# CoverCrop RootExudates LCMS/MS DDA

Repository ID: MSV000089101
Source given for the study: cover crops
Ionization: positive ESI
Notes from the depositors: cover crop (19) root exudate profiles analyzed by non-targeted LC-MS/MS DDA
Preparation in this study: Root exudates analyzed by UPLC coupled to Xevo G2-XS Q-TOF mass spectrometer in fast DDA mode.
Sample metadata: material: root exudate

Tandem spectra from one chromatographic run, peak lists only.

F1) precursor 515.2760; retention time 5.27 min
120.0468;4
147.1149;5
171.1160;5
186.1377;4
201.1608;4
209.1216;4
215.1825;7
224.1313;4
237.1571;8
290.1851;5
335.0695;9
347.0413;6
371.1788;4
371.1978;4
381.1519;6
393.2616;8
403.2103;5
415.2774;8
425.1329;5
433.2822;4
439.2717;4
453.1641;5
457.1831;5
469.1626;4
480.3303;5
491.2592;4
498.2876;7
515.2728;100

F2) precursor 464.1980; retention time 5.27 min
114.0952;59
130.0720;34
148.1205;49
155.0957;48
181.0925;39
209.1745;49
239.1339;66
251.0858;70
251.0939;40
279.0920;35
280.1418;39
323.1105;88
355.1148;52
359.2299;96
362.0873;42
378.8041;38
384.1626;39
392.2284;40
405.1862;61
413.7168;62
435.2105;98
435.2332;35
435.7220;49
436.2152;58
446.3130;100
447.1596;49
447.2428;35
447.2554;48

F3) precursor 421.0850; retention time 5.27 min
91.0539;3
121.0261;4
125.0626;2
149.0233;28
157.0519;4
160.1229;3
171.0082;15
171.0206;2
207.0612;18
207.0713;14
207.0854;2
208.0682;4
215.0547;6
229.0486;100
230.0433;2
230.0548;4
241.1331;3
252.0705;5
261.0399;4
314.1725;4
317.0632;2
346.1846;4
347.1923;2
363.1885;6
375.1127;2
377.2015;2
403.2722;5
404.2633;3

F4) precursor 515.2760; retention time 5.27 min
119.0714;22
175.0732;25
191.1096;26
201.0167;20
221.1194;19
225.1607;26
247.1700;27
255.1817;54
335.0829;22
336.0567;27
339.0085;36
353.0742;70
353.0869;40
353.2381;22
355.0826;26
396.1538;54
399.1769;23
424.1185;31
433.1628;21
467.1579;31
468.2525;20
471.1627;21
475.2569;21
479.2178;34
497.2561;100
497.2868;58
499.2303;21
500.2317;27

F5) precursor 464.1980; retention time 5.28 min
135.0853;31
145.0985;44
155.1365;29
177.0673;31
177.0852;27
203.0755;53
205.1654;24
213.1965;27
247.1136;66
251.0887;83
253.1054;27
261.0833;23
261.1958;23
262.1104;35
275.2137;30
287.1424;32
305.0753;27
309.0836;32
317.2249;29
345.3035;26
361.1834;27
367.1728;27
418.2121;22
423.1821;25
428.3086;24
435.2204;100
435.7357;24
439.3713;26

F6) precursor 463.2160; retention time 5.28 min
96.0873;25
109.1068;30
126.1368;41
147.1260;34
209.1670;22
229.0493;21
253.0295;52
263.1152;31
273.1958;28
305.1904;27
335.2291;40
339.2030;26
359.1262;24
373.2382;35
374.1586;27
383.1252;19
392.0923;20
409.2614;33
411.1126;35
419.2276;25
427.1995;19
428.2194;40
435.2207;100
435.7237;31
445.1634;42
445.9415;24
446.2892;30
446.8669;23

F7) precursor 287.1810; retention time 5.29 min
78.0358;30
85.0994;10
99.0844;8
105.0317;9
105.0480;15
106.0287;64
106.0360;33
117.0772;17
123.0551;100
123.0645;41
124.0600;11
124.0654;10
126.0559;8
132.0601;8
143.0894;10
145.0832;7
159.0766;9
163.0763;10
163.1174;17
173.0049;8
183.1826;10
184.0767;11
205.1407;24
242.1215;11
246.1845;7
261.1625;8
269.1620;9
269.2139;13

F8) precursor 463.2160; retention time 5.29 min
113.1189;31
114.0969;61
147.0760;32
161.1310;21
180.0377;34
219.1235;41
232.1573;24
239.1160;22
243.1652;22
255.1105;22
298.2054;23
317.1036;21
326.2489;24
333.1737;31
343.1411;26
359.0996;23
367.9429;24
389.7950;22
405.2016;34
405.2405;68
445.1625;33
445.2179;38
445.2419;25
445.9129;34
446.1371;38
446.2977;38
446.3226;30
463.2121;100

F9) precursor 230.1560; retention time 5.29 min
91.0579;27
100.1163;20
104.0563;20
127.0584;22
129.0694;33
133.1104;33
143.0854;22
144.0697;17
147.1049;100
152.0637;37
156.0755;20
159.1107;17
161.1265;26
168.0828;21
169.0784;18
171.0927;17
172.0932;17
172.1129;17
173.1155;27
174.1262;32
176.1102;24
184.0783;18
187.1412;18
196.1172;36
200.1458;35
200.1546;42
202.1592;27
212.1423;17

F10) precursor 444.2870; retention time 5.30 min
89.0598;37
108.0810;61
159.1264;37
161.0905;35
174.0755;58
177.1138;38
183.1280;55
209.1469;79
219.0682;41
232.1901;35
243.1223;33
256.1785;37
258.0330;45
273.1998;94
275.2157;57
285.1867;51
286.1822;39
298.1769;34
319.1160;34
320.1508;58
375.1914;78
376.0944;58
385.1623;100
403.2193;35
409.1328;38
418.1511;43
426.0500;34
429.0887;33

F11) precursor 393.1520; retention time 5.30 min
111.0770;9
115.0078;11
137.0675;23
141.0623;8
149.0994;10
165.0996;9
169.1088;9
173.0443;26
173.0518;13
182.1210;13
213.0025;9
229.0731;8
231.0800;9
231.0914;62
231.1015;24
239.1713;8
265.9989;8
287.1172;10
289.1207;10
289.1401;64
290.1401;15
339.1810;16
347.0918;9
347.1700;55
347.1820;100
348.0450;11
348.1785;14
375.2137;16

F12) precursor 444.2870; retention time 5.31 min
81.0788;100
91.0525;48
139.0814;52
147.0832;52
153.0627;42
163.1067;50
169.1030;48
175.1582;66
188.1185;47
190.1279;89
201.0640;70
243.0371;53
254.1241;47
262.1508;45
271.1479;49
293.0649;59
301.1404;42
307.0768;58
325.1345;70
373.2114;52
390.2598;48
395.1434;58
408.2144;48
424.8953;44
426.2594;61
426.2932;42
430.1234;47
431.1049;44

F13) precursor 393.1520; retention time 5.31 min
109.0666;11
115.0086;23
127.0444;18
166.1263;11
171.0316;14
171.1236;16
173.0522;41
197.1387;12
212.1588;11
219.1009;15
222.1129;15
227.0525;10
229.0743;16
231.0857;40
231.0965;65
243.0941;12
262.0905;12
265.1868;14
287.1143;16
289.1169;16
289.1324;74
289.1465;26
305.1689;16
321.2645;10
347.1748;100
375.1971;39
376.1989;14
393.1510;14

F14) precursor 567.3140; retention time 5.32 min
149.0290;54
184.0716;68
197.0386;45
201.0615;38
207.1211;71
210.1505;42
228.1749;49
249.0565;45
257.1621;61
305.1686;54
336.1527;46
349.0659;41
356.2033;100
424.8039;48
430.1828;41
433.0945;48
434.2962;58
444.3349;61
447.9509;55
464.0956;54
464.1949;39
467.1317;46
470.1640;55
479.2607;39
486.0226;88
508.2744;68
527.3531;59
545.1997;41

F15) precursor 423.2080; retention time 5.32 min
105.0757;62
109.1077;70
113.0605;37
133.0134;38
156.1111;58
176.0444;80
185.0451;44
188.1558;60
193.0792;34
197.1029;85
210.1434;42
219.1120;38
248.1434;80
272.1266;37
278.1312;46
289.1791;35
305.1521;38
309.1659;42
321.1615;52
327.1880;43
329.1789;57
352.2010;35
354.1841;39
363.1315;35
387.2004;58
387.2250;71
405.2277;100
407.2612;58

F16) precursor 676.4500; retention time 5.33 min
83.0503;76
87.0506;44
111.0432;70
112.0476;58
129.0581;63
212.1865;43
231.0883;33
285.0796;96
285.0919;65
297.0716;43
347.1874;37
389.1627;45
393.1790;55
411.1262;82
429.1132;66
447.1186;54
447.1458;100
477.2375;35
500.1573;45
508.3955;53
538.0203;37
560.2316;37
568.3070;44
608.2598;38
635.1937;36
659.2120;42
659.2864;43
666.0746;40

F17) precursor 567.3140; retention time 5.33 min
97.0326;48
121.0339;30
136.0410;50
152.0692;51
157.1143;65
167.0454;100
177.1183;30
189.0585;33
194.1609;81
217.0998;56
222.0909;34
223.0755;33
259.0995;36
285.1513;32
301.0822;30
338.1554;80
338.2964;74
389.1500;40
391.0968;34
405.2088;30
440.1465;30
479.2286;47
488.8593;32
505.1431;40
515.3384;31
531.0508;32
531.7813;74
549.3260;56

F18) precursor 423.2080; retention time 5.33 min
97.0656;28
129.0777;50
148.0515;23
149.1434;29
173.1297;40
175.0430;23
196.0900;24
203.1830;30
227.1085;23
242.0815;24
253.0442;52
260.1278;26
263.1692;26
284.1675;45
303.1509;31
306.2128;70
306.2308;33
310.0349;88
318.0747;26
322.1965;23
345.1876;25
349.1703;35
362.1829;47
382.1194;26
405.1880;27
405.2317;100
405.2684;50
407.2542;41

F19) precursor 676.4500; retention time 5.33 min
83.0474;27
112.0785;29
227.1234;49
273.1005;25
285.0736;53
285.0856;100
346.1015;25
351.0827;31
369.0928;33
375.0970;28
387.0574;44
391.1334;24
423.0623;23
447.1253;32
448.1702;24
475.4803;50
478.0890;27
489.1528;23
492.2435;24
496.1100;29
510.1556;23
519.2706;23
521.5732;23
596.7760;44
641.3514;28
659.1893;24
662.2275;28
668.8629;29

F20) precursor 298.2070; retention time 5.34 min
81.0739;13
84.0444;11
96.0622;13
109.1022;100
110.1056;10
121.1072;10
123.0857;11
124.1118;17
125.0926;11
135.1059;12
141.0759;10
149.0926;17
152.1084;19
153.0924;10
165.0426;18
166.1231;30
170.1152;43
170.1223;17
184.1328;50
185.1411;16
217.1671;11
242.1202;43
243.1113;16
243.1508;10
253.1588;11
271.2019;12
284.1516;13
298.2078;12

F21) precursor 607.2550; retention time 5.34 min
70.0633;26
165.1395;32
207.1795;41
235.1772;87
271.0751;28
282.0452;25
283.2116;33
292.9922;28
297.1400;36
304.0946;41
333.1491;25
333.1868;41
383.2310;25
401.2372;100
402.2346;52
403.3387;28
419.2236;28
423.2367;27
439.3571;31
470.1546;28
476.1559;28
509.2480;25
517.2342;37
561.2140;41
589.2504;57
589.2736;53
589.4111;43
590.4175;30

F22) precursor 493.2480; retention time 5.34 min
122.0192;37
138.1312;35
177.0589;33
184.0811;36
270.1464;49
280.1458;32
280.1598;58
283.0727;63
291.1206;47
291.1339;55
291.1701;38
303.9585;32
304.0371;63
327.1912;46
335.1848;47
363.1982;37
365.2021;95
393.2516;71
415.2578;43
433.2314;54
440.2568;100
449.1285;42
449.1925;36
457.2705;72
475.2259;63
475.2638;75
476.2493;91
476.2891;92

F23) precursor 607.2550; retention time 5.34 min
112.1148;29
113.1222;28
191.1857;38
232.1840;32
235.1748;61
250.1957;30
255.1302;37
283.1631;41
292.1025;27
297.0623;27
301.1774;54
332.0993;46
338.2612;27
348.1233;30
401.2397;42
410.8757;27
430.2014;63
447.2423;43
456.1349;31
479.3179;39
517.0608;100
546.1111;27
559.3672;30
571.4034;34
589.1112;58
589.2659;51
589.4343;51
590.4164;27

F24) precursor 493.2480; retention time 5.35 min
120.0658;18
161.0353;100
167.0732;23
169.0830;22
195.1390;41
196.1113;20
201.1298;22
219.1020;24
224.1475;24
233.1311;21
249.1118;36
267.1139;24
297.1523;26
298.0925;26
299.2057;22
353.0964;28
376.2566;25
377.0683;27
379.2111;29
395.0312;20
417.0786;26
421.2510;25
431.2786;33
448.2624;20
457.3179;33
475.2315;23
475.2759;27
491.1205;19

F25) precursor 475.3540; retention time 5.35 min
103.0391;10
109.1022;17
119.0962;11
123.1192;17
161.1329;11
189.1678;47
189.1796;11
191.1167;12
207.1735;67
217.1600;61
219.1722;15
231.1744;16
235.1704;100
236.1747;13
285.2244;22
311.2347;11
329.2521;15
347.2596;29
347.2824;21
348.2572;11
381.1931;10
421.3475;15
422.3486;10
422.3650;15
439.3489;19
457.3636;47
457.3799;22
458.3651;21

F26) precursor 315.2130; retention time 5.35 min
80.0533;4
83.0892;4
93.0762;7
107.0599;100
108.0618;4
124.0512;3
133.0648;3
146.1081;4
149.1119;5
156.0942;4
160.0919;3
173.1362;2
174.0255;4
189.1387;17
189.1502;4
190.1421;3
215.1056;3
227.1496;3
233.1650;26
233.1885;4
234.1642;4
234.1900;4
246.0637;3
255.0767;4
257.0516;3
257.1884;3
266.0013;2
292.1740;3

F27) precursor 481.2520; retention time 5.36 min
119.0759;13
133.0911;28
133.1061;14
150.0694;14
159.1183;21
196.1143;28
199.0618;34
218.1089;18
256.1132;17
298.2238;14
301.1455;34
342.0527;27
361.1940;18
365.1172;14
379.2094;25
380.2101;15
401.2452;22
402.8093;16
405.2215;37
408.1142;16
423.2356;15
441.1876;14
445.2128;14
463.2595;100
463.2931;20
464.0402;37
464.3104;15
464.9546;19

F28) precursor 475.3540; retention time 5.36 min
105.0810;13
107.0827;11
119.0840;13
159.1171;19
173.1311;12
183.1181;15
189.1637;24
189.1746;20
193.1667;14
200.1556;11
207.1754;77
215.1812;12
217.1596;94
219.1532;16
235.1721;100
240.1963;13
241.1328;14
241.1940;12
309.2596;11
347.2524;29
347.2681;50
373.1213;17
403.3379;11
421.3434;26
439.3419;26
439.3644;57
457.3634;30
458.3759;18

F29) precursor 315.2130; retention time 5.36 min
82.0753;2
83.0891;4
106.0076;2
106.0399;2
107.0602;100
107.0824;3
107.0910;3
108.0633;2
117.0784;2
131.0881;2
135.0852;6
175.1176;2
175.1290;4
175.1342;2
189.1406;20
190.1397;3
190.1474;2
201.0914;2
221.1062;2
221.1560;2
233.1050;2
233.1642;12
233.1772;4
242.0843;2
257.1619;3
257.1947;5
299.1720;5
301.0417;2

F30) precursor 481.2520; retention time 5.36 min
95.0630;64
149.0379;80
177.0574;53
184.0897;68
220.1475;42
225.0730;41
280.2199;42
294.1391;54
301.1466;100
323.0786;58
323.1666;40
325.1604;46
327.0085;73
347.2426;58
351.0936;86
364.2079;43
365.1155;45
384.2648;54
405.2188;41
409.2617;45
415.7393;55
417.2372;46
419.2813;45
423.2436;75
439.3669;42
440.1856;60
446.2318;43
463.2683;46

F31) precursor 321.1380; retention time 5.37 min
78.0382;14
105.0689;22
121.0707;23
134.0620;18
135.0807;15
149.0547;14
149.1331;19
159.1139;17
164.8727;17
171.0800;17
173.0923;16
174.0223;16
201.1522;18
204.1548;19
209.1819;16
215.1134;20
219.0873;15
221.1634;25
222.1535;22
248.1334;20
259.1686;18
263.1273;100
275.1727;14
303.1349;26
303.1521;53
303.1655;61
304.1527;25
304.1635;18

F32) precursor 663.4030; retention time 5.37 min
89.0596;16
89.0655;18
113.0916;6
133.0868;100
177.1139;58
179.0696;9
187.1438;6
221.1364;9
230.1634;8
231.1550;6
239.1558;11
262.0818;7
283.1806;12
284.1844;6
309.1879;7
319.1519;8
320.1393;7
321.1745;13
364.2542;6
367.1518;8
428.2423;7
436.1813;6
457.1401;7
488.8190;6
591.4292;9
598.7475;10
613.9062;25
663.4053;42

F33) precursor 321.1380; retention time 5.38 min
91.0525;9
93.0726;13
93.0782;12
105.0780;8
107.0892;7
123.0616;19
134.0657;16
136.0846;8
137.1324;8
152.0796;7
162.0340;10
163.1110;13
177.0942;8
180.1273;10
221.0752;15
223.0554;9
249.1346;11
256.1494;18
263.1281;100
264.0430;8
264.1342;17
267.1339;23
292.0043;10
293.0907;8
293.2052;9
303.1501;28
303.1608;80
304.1600;14

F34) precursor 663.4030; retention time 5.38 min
73.0659;8
89.0581;38
89.0644;16
99.0446;13
99.0769;19
127.0393;17
133.0850;100
177.1086;16
177.1155;24
187.1359;25
208.0701;12
221.1414;22
309.1628;8
309.2001;15
319.1619;8
321.1664;23
351.6860;9
367.1526;14
385.1422;8
397.1377;13
536.6832;16
564.2864;9
575.1613;10
585.2772;10
641.4482;10
646.1899;22
647.4048;10
655.4775;9

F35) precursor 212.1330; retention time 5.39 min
65.0429;13
71.0520;16
81.0729;10
85.0634;25
91.0568;21
95.0486;23
96.0882;10
97.1035;14
101.0876;14
105.0706;10
112.0830;13
113.0577;100
113.0633;58
130.0910;19
141.0957;16
153.0750;27
157.0743;12
167.0737;11
182.0984;96
183.1082;27
184.0963;11
184.1114;24
185.0568;20
196.0803;10
196.1093;13
196.1175;34
197.0884;26
197.1232;55

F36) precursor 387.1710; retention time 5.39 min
89.0624;34
95.0883;51
100.0785;41
110.0382;38
112.1134;43
114.0862;34
123.0696;44
157.1019;38
161.0975;36
163.0840;65
187.1520;49
189.1342;56
225.1148;60
231.1378;38
235.0803;48
238.1094;43
239.1320;52
269.1642;57
292.0708;41
293.0792;48
310.1855;41
315.1797;43
323.1828;44
324.0579;100
325.1904;44
347.1880;58
351.2130;45
370.2177;55

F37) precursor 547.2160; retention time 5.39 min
89.0598;14
229.0564;21
234.0676;15
235.0613;19
236.1517;53
293.2253;19
299.1352;20
323.0639;17
344.1991;18
362.7134;22
369.2358;16
371.1392;17
386.2781;15
431.3385;21
439.1054;15
439.2771;14
444.2463;18
446.2824;15
447.3657;18
449.9064;21
483.1927;16
485.2302;41
485.2474;100
511.2664;20
526.8660;16
527.3159;14
529.2482;20
529.3235;19

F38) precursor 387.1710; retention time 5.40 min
97.0697;42
99.0528;100
112.1141;44
172.1403;75
173.0399;69
173.1368;41
175.0489;54
195.0531;95
197.0589;51
204.1106;46
205.0556;44
209.1375;44
210.1040;56
213.1705;71
226.1730;42
229.1290;61
235.0722;56
242.0911;56
249.0694;51
259.0749;42
295.0702;49
305.2074;83
306.1067;56
343.2061;90
344.1193;63
347.1879;58
347.2048;66
354.1999;44

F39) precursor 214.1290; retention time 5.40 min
77.0441;3
90.9058;4
91.0541;4
95.0879;4
115.0515;3
120.0916;5
121.0336;6
128.0582;4
129.0712;5
131.0810;4
142.0870;4
157.0854;3
170.0952;6
170.1066;3
171.1049;26
172.1056;4
182.0897;3
184.1069;11
184.1207;15
185.1217;100
186.1171;4
186.1254;11
187.1265;3
188.0562;3
199.0516;3
199.1360;7
199.1463;5
200.1357;4

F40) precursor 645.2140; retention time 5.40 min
86.0666;15
97.0298;23
103.0355;7
132.0662;19
132.0736;17
168.1415;8
178.1260;12
193.0546;9
214.1445;10
214.1531;9
245.1867;9
263.1542;9
336.1740;8
351.2323;10
359.1298;9
370.0909;8
387.2603;11
396.0717;100
397.0755;17
412.1804;15
414.0834;17
519.1608;8
527.1240;11
545.1437;12
546.1264;14
601.2297;13
609.2205;11
627.2215;13

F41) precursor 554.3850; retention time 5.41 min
112.1147;21
147.0539;27
149.1017;24
180.1084;17
204.1715;47
204.1810;100
205.1887;16
230.1642;18
237.1728;23
255.1246;17
255.2099;17
283.0553;21
283.1180;20
303.2276;22
322.1896;21
337.1185;19
347.1048;29
356.0608;26
356.2274;20
367.1777;17
438.2383;17
446.3508;21
475.2830;17
493.2603;27
524.1243;27
526.1762;17
528.4414;17
537.2531;20

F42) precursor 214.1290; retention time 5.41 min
113.9438;2
128.0632;2
129.0718;2
133.9303;2
138.0764;3
143.0739;3
145.0864;3
155.0491;2
157.0886;10
157.0977;3
159.0437;2
170.0978;5
171.1043;18
172.1085;4
173.0964;2
179.0654;2
181.1100;2
184.1121;16
185.1210;100
186.1006;4
186.1247;9
187.0584;2
197.1458;2
198.1339;7
199.1116;2
199.1329;6
199.1436;4
210.0773;2

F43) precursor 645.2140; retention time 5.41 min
86.0587;18
114.0584;18
132.0643;25
142.1317;27
178.1281;19
214.1460;45
215.1525;13
235.0587;13
310.0784;14
370.0775;14
370.0977;24
371.0890;15
380.0749;13
396.0711;100
396.0891;44
397.0818;40
407.6516;17
413.0912;15
414.0872;28
419.1067;14
519.6851;16
546.1391;18
587.2762;17
592.5663;12
609.2167;18
627.2111;29
627.3114;13
628.3490;14

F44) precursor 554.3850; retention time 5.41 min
110.9798;48
122.0697;47
161.0720;88
177.9762;48
204.1707;60
204.1795;95
258.0789;44
331.0916;64
335.2352;47
338.1220;58
344.2655;44
351.2354;100
373.0739;39
402.2332;41
422.6571;61
424.7764;71
432.1131;77
453.3192;42
458.3236;50
491.1382;76
505.0938;65
509.2613;50
509.2899;85
514.2499;48
518.3282;42
533.8701;88
536.3105;41
537.1416;76

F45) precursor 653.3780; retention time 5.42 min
127.0792;16
133.0541;30
151.0551;33
151.0670;100
152.0681;37
180.0902;11
247.1724;15
264.0474;11
297.1598;11
313.2196;16
323.1525;14
366.4417;21
388.1939;17
388.2182;28
414.1925;12
461.8685;12
490.3222;13
501.1508;17
503.7422;13
509.3440;12
513.3876;11
564.2054;13
575.2637;17
595.4069;12
599.7590;15
611.1919;13
616.0868;11
635.2734;35

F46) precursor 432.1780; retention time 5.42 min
111.0439;11
118.0891;10
127.0508;16
148.0708;14
161.1296;13
173.0616;9
187.0595;11
196.1401;10
201.0557;100
202.0600;12
209.1229;12
253.1924;11
255.1308;14
257.0470;11
281.1086;16
292.0514;12
295.0922;13
295.1642;14
295.2159;10
317.1650;12
335.2181;16
349.1701;14
363.1966;11
370.1058;9
374.1538;9
387.0776;15
414.2003;13
415.2267;14

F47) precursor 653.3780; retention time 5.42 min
105.0508;5
105.0593;6
108.0680;5
151.0644;100
152.0663;10
153.0754;6
154.0532;4
167.0681;4
174.0308;4
205.1671;5
214.1369;4
221.1042;4
221.1490;6
236.1545;5
237.0634;4
270.0861;5
328.1414;4
368.2550;15
414.3549;4
486.3263;6
502.2943;7
510.0811;5
513.3132;4
525.2927;5
537.7080;4
558.7982;8
562.1552;7
636.3958;6

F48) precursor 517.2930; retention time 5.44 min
93.0741;27
111.0786;29
112.0888;24
133.1009;27
135.1196;54
163.1184;35
165.1309;31
173.1336;38
175.1497;33
187.1165;46
215.1440;33
217.1596;46
227.1897;40
233.1557;32
233.1657;37
247.1752;27
284.1503;27
387.2259;55
435.3103;45
445.2675;27
463.2894;37
469.2986;69
471.3053;25
481.3073;100
482.3074;42
499.3130;60
500.2998;24
504.2472;24

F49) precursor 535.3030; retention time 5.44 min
131.0872;24
133.1041;28
163.1168;27
213.1728;20
219.1351;18
243.1766;20
245.1930;21
255.1858;23
309.2216;18
367.1985;22
372.1925;26
423.2492;19
427.2646;33
440.9949;30
441.2847;39
453.3047;37
463.2852;20
464.2780;25
469.3010;47
470.3216;19
481.2945;100
493.2048;28
493.7290;20
494.2251;26
499.3092;49
515.2159;39
518.1715;19
518.3267;19

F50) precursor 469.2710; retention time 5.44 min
107.0846;22
121.0630;28
121.1026;27
135.1175;38
159.1214;70
169.1024;28
171.1287;21
173.1326;34
175.1125;42
175.1538;22
201.1672;30
214.1384;21
215.1788;24
225.1672;24
229.0942;22
233.0857;41
243.1733;100
244.1934;50
245.1926;45
246.1497;25
250.9211;32
253.1057;21
254.0609;22
354.2273;22
365.2510;24
434.2816;23
451.2899;54
451.3112;37

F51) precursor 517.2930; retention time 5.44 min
134.0666;34
135.1172;87
143.0832;41
196.9919;35
203.0472;42
213.1185;37
227.1820;48
229.2009;60
239.1848;46
243.1780;39
245.1899;34
249.1254;39
255.1735;83
269.1572;40
273.1787;81
332.7163;34
387.2074;61
398.2500;46
407.2151;43
432.1721;43
435.2772;45
463.2738;41
463.2893;99
469.3001;100
477.2183;88
481.3010;85
482.2967;39
499.3002;48
